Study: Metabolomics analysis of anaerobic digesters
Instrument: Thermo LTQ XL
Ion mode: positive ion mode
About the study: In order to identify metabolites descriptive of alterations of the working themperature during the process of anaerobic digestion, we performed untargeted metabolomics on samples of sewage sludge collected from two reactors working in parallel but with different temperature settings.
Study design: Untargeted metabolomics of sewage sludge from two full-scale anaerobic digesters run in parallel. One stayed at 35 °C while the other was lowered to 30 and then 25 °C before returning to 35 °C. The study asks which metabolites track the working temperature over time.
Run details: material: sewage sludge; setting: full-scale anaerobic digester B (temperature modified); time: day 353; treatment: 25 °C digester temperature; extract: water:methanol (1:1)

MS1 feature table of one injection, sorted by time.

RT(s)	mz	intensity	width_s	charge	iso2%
238	378.321	9.7e3	72	-	-
238	272.196	7.8e3	40	-	-
239	371.298	9.0e3	14	-	-
240	286.107	1.3e4	13	-	-
241	269.088	1.2e5	66	-	-
241	286.118	1.7e4	13	-	-
241	114.091	1.6e4	11	-	-
241	118.086	1.4e4	25	-	-
242	60.044	3.4e5	13	-	-
242	59.060	2.1e5	7	-	-
242	372.347	1.5e4	61	-	-
242	69.044	1.8e5	11	-	-
242	123.092	1.5e4	6	-	-
242	213.053	1.1e4	34	-	-
243	88.075	3.3e5	5	-	-
243	83.060	2.5e4	10	-	-
244	276.280	1.3e4	28	-	-
244	270.091	1.1e4	29	-	-
248	60.044	3.4e5	21	-	-
248	207.159	1.2e4	26	-	-
249	64.015	3.9e5	14	-	-
249	274.279	1.7e4	7	-	-
251	124.087	8.9e3	19	-	-
252	159.043	1.2e5	145	-	-
253	286.119	1.5e4	9	-	-
253	286.108	9.8e3	24	-	-
254	88.075	3.5e5	6	-	-
256	244.190	5.5e4	11	1	-
256	179.972	1.8e4	25	-	-
256	226.180	1.7e4	11	-	-
256	242.113	1.5e4	23	-	-
256	168.933	9.1e3	7	-	-
257	59.060	2.0e5	12	-	-
257	126.065	1.5e4	16	-	-
258	105.042	1.0e4	10	-	-
258	350.326	9.5e3	90	-	-
258	89.079	8.9e3	51	-	-
259	60.044	3.6e5	8	-	-
259	171.149	6.3e4	156	1	-
259	283.026	1.1e4	56	-	-
260	276.280	1.3e4	9	-	-
260	143.081	1.3e4	9	-	-
261	137.045	3.7e5	7	-	-
261	230.175	8.1e3	14	-	-
263	286.121	9.3e3	6	-	-
265	137.045	3.6e5	17	-	-
265	408.368	9.5e3	49	-	-
266	225.054	6.4e4	67	1	-
266	274.279	1.7e4	7	-	-
266	126.066	1.3e4	25	-	-
267	274.267	2.0e4	26	-	-
267	307.043	1.9e4	60	-	-
267	286.108	1.2e4	5	-	-
268	88.075	3.7e5	20	-	-
268	64.015	3.6e5	6	-	-
268	59.060	2.1e5	6	1	-
268	69.044	2.0e5	7	-	-
269	300.052	1.7e4	53	-	-
270	181.027	1.8e4	16	-	-
270	286.120	1.8e4	25	-	-
271	60.044	3.4e5	7	-	-
271	259.107	1.6e4	25	-	-
273	88.075	3.2e5	7	-	-
274	171.043	8.6e3	7	-	-
276	64.015	3.9e5	5	-	-
276	141.065	9.0e3	26	-	-
277	274.281	1.8e4	10	-	-
277	118.086	1.2e4	8	-	-
277	131.117	1.0e4	18	-	-
278	302.305	2.5e4	106	-	-
279	267.171	8.1e3	8	-	-
280	60.044	3.4e5	13	-	-
281	64.015	3.6e5	4	-	-
281	286.108	1.1e4	20	-	-
282	242.080	4.5e4	111	-	-
283	124.087	9.3e3	11	-	-
283	69.044	2.1e5	23	-	-
285	258.242	1.8e4	77	-	-
285	268.097	1.6e4	10	-	-
285	162.946	1.3e4	13	-	-
285	96.921	1.2e4	5	-	-
285	370.332	8.3e3	16	-	-
287	60.044	3.6e5	5	-	-
287	88.075	3.4e5	8	-	-
287	288.117	8.2e3	23	-	-
288	274.267	2.0e4	17	-	-
288	80.948	8.7e3	11	-	-
288	126.066	8.3e3	17	-	-
289	64.015	3.8e5	6	-	-
289	59.060	2.4e5	7	-	-
289	114.091	1.2e4	8	-	-
290	394.352	1.2e4	83	-	-
290	161.091	7.9e3	39	-	-
291	113.071	1.1e4	20	-	-
291	198.922	1.0e4	20	-	-
293	60.044	3.2e5	6	1	-
293	388.254	4.4e4	80	-	-
296	60.044	3.5e5	6	-	-
296	397.294	1.0e4	56	-	-
296	274.291	8.2e3	12	-	-
296	210.079	8.2e3	25	-	-
297	131.081	7.9e3	33	-	-
298	274.288	1.3e4	10	-	-
299	59.060	2.7e5	6	-	-
299	199.180	1.0e4	42	-	-
299	81.044	9.7e3	38	-	-
299	391.284	9.4e3	69	-	-
300	268.190	8.6e3	10	-	-
300	409.183	8.0e3	11	-	-
301	372.347	1.6e4	81	-	-
301	105.042	1.1e4	6	-	-
301	344.227	8.3e3	17	-	-
301	512.415	8.0e3	15	-	-
302	60.044	3.7e5	6	-	-
302	300.965	1.2e4	12	-	-
302	415.324	1.1e4	10	-	-
302	268.098	1.0e4	8	-	-
303	101.071	5.9e4	90	-	-
303	274.266	4.5e4	16	-	-
303	286.119	1.5e4	7	-	-
303	274.287	1.4e4	9	-	-
303	286.106	1.2e4	35	-	-
303	165.113	1.2e4	8	-	-
303	64.015	1.0e4	9	-	-
303	175.107	9.1e3	22	-	-
303	289.113	8.3e3	23	-	-
304	112.050	1.8e4	7	-	-
304	103.955	8.3e3	31	-	-
305	64.015	3.4e5	6	-	-
307	59.060	2.3e5	6	-	-
307	455.349	1.3e4	45	-	-
307	325.073	7.9e3	13	-	-
308	269.080	5.7e4	66	-	-
310	83.060	2.9e4	73	-	-
310	274.259	1.6e4	16	-	-
311	88.075	2.9e5	10	-	-
312	59.060	2.8e5	6	1	-
313	69.044	2.1e5	14	-	-
313	112.895	1.1e4	19	-	-
315	263.009	1.5e4	84	-	-
315	179.972	1.4e4	16	-	-
316	60.044	3.3e5	6	-	-
316	275.282	1.2e4	16	-	-
317	88.075	2.8e5	6	-	-
317	414.321	3.6e4	207	-	-
317	274.287	2.1e4	11	-	-
317	286.107	1.5e4	38	-	-
317	328.320	1.3e4	9	-	-
317	104.992	9.3e3	14	-	-
317	389.061	8.9e3	12	-	-
317	274.258	2.0e4	7	-	-
317	123.092	1.7e4	7	-	-
317	307.036	1.3e4	14	-	-
317	526.430	1.1e4	12	-	-
317	274.297	1.0e4	10	-	-
317	325.071	9.1e3	8	-	-
318	60.044	3.5e5	5	-	-
318	162.946	1.5e4	6	-	-
318	165.113	1.5e4	11	-	-
318	198.922	1.1e4	20	-	-
318	441.343	9.2e3	14	-	-
318	547.402	9.2e3	15	-	-
319	96.921	1.4e4	25	-	-
319	364.091	8.4e3	16	-	-
321	286.120	1.5e4	24	-	-
321	276.277	1.1e4	18	-	-
321	370.331	8.2e3	10	-	-
322	370.295	3.5e4	150	-	-
323	60.044	3.3e5	4	-	-
323	274.294	1.7e4	29	-	-
323	326.067	1.0e4	26	-	-
324	515.242	2.0e4	9	1	-
324	274.290	1.9e4	14	-	-
324	319.226	8.5e3	10	-	-
324	81.044	8.1e3	8	-	-
325	386.238	1.9e4	46	-	-
325	404.248	1.5e4	35	-	-
325	80.993	1.1e4	21	-	-
325	274.250	1.1e4	33	-	-
325	559.380	8.2e3	42	-	-
326	274.259	2.4e4	11	-	-
327	60.044	3.5e5	6	-	-
327	112.050	3.6e5	6	-	-
327	164.110	3.2e5	34	-	-
328	455.348	1.4e4	10	-	-
329	287.116	1.1e5	67	-	-
329	118.086	2.4e4	49	-	-
329	286.107	2.1e4	23	-	-
329	181.028	1.7e4	7	-	-
329	251.069	1.5e4	21	-	-
330	83.060	3.2e4	14	-	-
330	274.253	1.4e4	23	-	-
333	60.044	3.6e5	6	-	-
333	105.042	1.9e4	20	-	-
333	275.269	1.7e4	13	-	-
333	89.079	8.4e3	17	-	-
334	144.982	1.8e5	63	-	-
334	152.959	2.4e4	5	-	-
334	275.271	2.2e4	26	-	-
334	141.032	8.5e3	7	-	-
